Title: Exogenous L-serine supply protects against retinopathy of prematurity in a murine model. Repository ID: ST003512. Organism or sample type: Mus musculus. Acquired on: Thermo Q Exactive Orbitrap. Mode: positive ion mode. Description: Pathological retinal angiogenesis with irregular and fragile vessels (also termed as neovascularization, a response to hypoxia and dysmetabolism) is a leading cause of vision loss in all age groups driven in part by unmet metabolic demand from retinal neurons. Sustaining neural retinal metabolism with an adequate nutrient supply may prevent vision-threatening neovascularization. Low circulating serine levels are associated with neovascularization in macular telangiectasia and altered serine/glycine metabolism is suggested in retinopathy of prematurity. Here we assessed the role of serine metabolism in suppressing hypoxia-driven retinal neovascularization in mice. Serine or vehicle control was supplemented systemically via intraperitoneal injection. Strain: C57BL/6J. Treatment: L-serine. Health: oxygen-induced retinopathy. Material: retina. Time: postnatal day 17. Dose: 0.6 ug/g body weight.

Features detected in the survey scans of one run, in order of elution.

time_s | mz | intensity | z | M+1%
622 | 120.047 | 2.9e4 | - | -
622 | 407.110 | 2.6e4 | - | -
622 | 312.115 | 2.1e4 | - | -
622 | 232.042 | 2.1e4 | - | -
624 | 219.133 | 1.3e5 | 1 | 10
624 | 156.076 | 1.0e5 | - | -
624 | 243.094 | 7.2e4 | - | -
624 | 186.075 | 7.0e4 | - | -
624 | 123.964 | 6.9e4 | - | -
624 | 219.047 | 6.8e4 | - | -
624 | 213.122 | 4.9e4 | - | -
624 | 88.022 | 4.2e4 | - | -
624 | 220.081 | 4.2e4 | - | -
624 | 349.066 | 3.8e4 | - | -
624 | 294.118 | 3.2e4 | - | -
628 | 145.013 | 4.0e4 | - | -
628 | 128.070 | 3.5e4 | - | -
628 | 147.047 | 3.1e4 | - | -
629 | 73.077 | 2.4e5 | - | -
629 | 98.072 | 1.7e5 | - | -
629 | 111.092 | 1.1e5 | - | -
629 | 101.071 | 8.3e4 | - | -
629 | 176.097 | 7.6e4 | - | -
629 | 114.066 | 7.3e4 | - | -
629 | 84.056 | 7.2e4 | - | -
629 | 112.087 | 6.9e4 | - | -
629 | 90.092 | 6.6e4 | - | -
629 | 83.061 | 6.2e4 | - | -
629 | 134.072 | 5.5e4 | - | -
629 | 176.013 | 4.8e4 | - | -
629 | 198.087 | 4.3e4 | - | -
629 | 111.055 | 4.3e4 | - | -
629 | 125.082 | 3.9e4 | - | -
629 | 99.056 | 3.9e4 | - | -
629 | 134.017 | 3.7e4 | - | -
629 | 95.061 | 3.7e4 | - | -
629 | 103.076 | 3.5e4 | - | -
629 | 206.065 | 3.1e4 | - | -
629 | 127.086 | 2.7e4 | - | -
629 | 88.055 | 2.6e4 | - | -
629 | 107.070 | 2.4e4 | - | -
629 | 115.087 | 2.4e4 | - | -
629 | 117.102 | 2.3e4 | - | -
629 | 132.076 | 2.3e4 | - | -
629 | 204.071 | 2.3e4 | - | -
631 | 98.024 | 1.8e5 | - | -
631 | 140.037 | 1.2e5 | - | -
631 | 254.032 | 9.2e4 | - | -
631 | 251.069 | 7.8e4 | - | -
631 | 177.052 | 3.7e4 | - | -
631 | 291.987 | 2.6e4 | - | -
631 | 164.073 | 2.1e4 | - | -
632 | 120.011 | 1.8e5 | - | -
632 | 220.018 | 1.4e5 | - | -
632 | 276.014 | 1.2e5 | - | -
632 | 248.112 | 1.2e5 | - | -
632 | 373.084 | 8.0e4 | - | -
632 | 221.112 | 6.4e4 | - | -
632 | 252.072 | 5.4e4 | - | -
632 | 235.992 | 4.9e4 | - | -
632 | 126.091 | 4.9e4 | - | -
632 | 172.096 | 3.5e4 | - | -
632 | 395.066 | 3.1e4 | - | -
632 | 118.065 | 2.7e4 | - | -
632 | 389.049 | 2.7e4 | - | -
632 | 211.104 | 2.2e4 | - | -
634 | 134.081 | 1.3e5 | - | -
634 | 103.955 | 1.1e5 | - | -
634 | 156.076 | 7.2e4 | - | -
634 | 176.128 | 4.6e4 | - | -
635 | 207.060 | 4.1e4 | - | -
635 | 144.951 | 2.9e4 | - | -
636 | 133.061 | 1.1e5 | - | -
636 | 197.988 | 7.4e4 | - | -
636 | 288.074 | 5.7e4 | - | -
636 | 244.081 | 3.2e4 | - | -
636 | 270.063 | 2.6e4 | - | -
636 | 76.040 | 2.4e4 | - | -
638 | 148.096 | 2.2e5 | 1 | 5
638 | 144.065 | 1.6e5 | - | -
638 | 162.076 | 1.4e5 | - | -
638 | 233.112 | 1.3e5 | 1 | 11
638 | 203.138 | 3.9e4 | - | -
639 | 186.075 | 1.7e5 | 1 | 9
639 | 630.069 | 1.1e5 | 1 | 22
639 | 96.045 | 5.3e4 | - | -
640 | 166.086 | 9.1e4 | - | -
640 | 184.027 | 6.5e4 | - | -
640 | 262.102 | 5.6e4 | - | -
640 | 652.051 | 3.5e4 | - | -
640 | 168.065 | 3.5e4 | - | -
640 | 138.021 | 2.8e4 | - | -
640 | 422.035 | 2.7e4 | - | -
642 | 560.078 | 2.1e5 | 1 | 20
642 | 405.008 | 5.7e4 | - | -
643 | 74.073 | 4.2e4 | - | -
643 | 126.055 | 4.2e4 | - | -
643 | 100.648 | 3.4e4 | - | -
643 | 125.090 | 3.1e4 | - | -
643 | 284.171 | 3.0e4 | - | -
643 | 625.114 | 2.8e4 | - | -
643 | 462.161 | 2.8e4 | - | -
643 | 105.045 | 2.8e4 | - | -
643 | 646.043 | 2.7e4 | - | -
643 | 119.086 | 2.4e4 | - | -
643 | 724.154 | 2.3e4 | - | -
643 | 220.117 | 2.1e4 | - | -
644 | 70.076 | 2.3e5 | - | -
644 | 78.358 | 2.9e4 | - | -
645 | 219.018 | 2.4e5 | - | -
645 | 68.050 | 7.4e4 | - | -
645 | 84.682 | 4.8e4 | - | -
645 | 115.539 | 3.5e4 | - | -
645 | 109.076 | 3.0e4 | - | -
645 | 157.261 | 3.0e4 | - | -
645 | 205.002 | 2.5e4 | - | -
645 | 78.328 | 2.1e4 | - | -
647 | 121.087 | 1.4e5 | - | -
647 | 723.151 | 1.3e5 | - | -
647 | 221.016 | 1.1e5 | - | -
647 | 98.060 | 8.9e4 | - | -
647 | 283.131 | 8.6e4 | 1 | 15
647 | 115.723 | 6.3e4 | - | -
647 | 74.073 | 5.9e4 | - | -
647 | 78.358 | 5.8e4 | - | -
647 | 192.122 | 5.0e4 | - | -
647 | 276.143 | 4.1e4 | - | -
647 | 100.647 | 4.0e4 | - | -
647 | 133.998 | 3.6e4 | - | -
647 | 353.839 | 3.4e4 | - | -
647 | 88.460 | 3.1e4 | - | -
647 | 629.047 | 2.6e4 | - | -
647 | 352.054 | 2.5e4 | - | -
647 | 225.032 | 2.5e4 | - | -
647 | 279.578 | 2.5e4 | - | -
647 | 217.154 | 2.4e4 | - | -
647 | 226.456 | 2.3e4 | - | -
647 | 84.640 | 2.2e4 | - | -
647 | 187.154 | 2.2e4 | - | -
647 | 115.538 | 2.2e4 | - | -
647 | 684.083 | 2.1e4 | - | -
648 | 79.042 | 6.5e4 | - | -
648 | 116.419 | 5.7e4 | - | -
648 | 426.990 | 4.7e4 | - | -
648 | 827.724 | 3.0e4 | - | -
648 | 462.155 | 2.9e4 | - | -
648 | 574.810 | 2.9e4 | - | -
648 | 489.779 | 2.4e4 | - | -
648 | 905.827 | 2.1e4 | - | -
649 | 124.088 | 7.8e4 | - | -
649 | 231.133 | 4.9e4 | - | -
649 | 88.459 | 4.2e4 | - | -
649 | 75.064 | 3.7e4 | - | -
649 | 157.262 | 2.3e4 | - | -
649 | 88.112 | 2.1e4 | - | -
651 | 103.955 | 8.3e4 | - | -
651 | 194.047 | 8.0e4 | - | -
651 | 282.027 | 7.7e4 | - | -
651 | 300.037 | 7.1e4 | - | -
651 | 84.681 | 3.6e4 | - | -
651 | 78.359 | 3.1e4 | - | -
651 | 114.066 | 2.7e4 | - | -
651 | 88.460 | 2.3e4 | - | -
652 | 119.086 | 2.3e4 | - | -
653 | 262.127 | 2.4e5 | - | -
653 | 183.086 | 3.0e4 | - | -
653 | 155.070 | 2.3e4 | - | -
655 | 205.067 | 1.7e5 | - | -
655 | 128.070 | 5.1e4 | - | -
655 | 355.073 | 4.1e4 | - | -
655 | 145.014 | 3.5e4 | - | -
655 | 176.091 | 3.2e4 | - | -
656 | 100.076 | 2.3e5 | 1 | 6
656 | 346.046 | 9.5e4 | - | -
656 | 686.096 | 8.7e4 | 1 | 28
656 | 179.048 | 8.1e4 | - | -
656 | 233.058 | 5.1e4 | - | -
656 | 724.080 | 4.1e4 | - | -
656 | 147.022 | 3.7e4 | - | -
656 | 157.133 | 3.4e4 | - | -
656 | 309.088 | 2.8e4 | - | -
656 | 151.075 | 2.6e4 | - | -
657 | 542.067 | 1.9e5 | 1 | 18
657 | 149.026 | 1.7e5 | - | -
657 | 172.066 | 1.2e5 | - | -
657 | 524.056 | 8.5e4 | 1 | 17
657 | 258.108 | 5.0e4 | - | -
657 | 162.021 | 3.4e4 | - | -
657 | 247.128 | 3.0e4 | - | -
657 | 277.088 | 2.4e4 | - | -
657 | 199.008 | 2.3e4 | - | -
659 | 188.037 | 4.0e4 | - | -
660 | 86.060 | 9.1e4 | - | -
660 | 231.144 | 5.7e4 | - | -
660 | 246.144 | 3.3e4 | - | -
660 | 124.039 | 2.7e4 | - | -
660 | 122.109 | 2.5e4 | - | -
660 | 138.058 | 2.4e4 | - | -
662 | 136.061 | 1.8e5 | - | -
662 | 112.076 | 1.8e5 | - | -
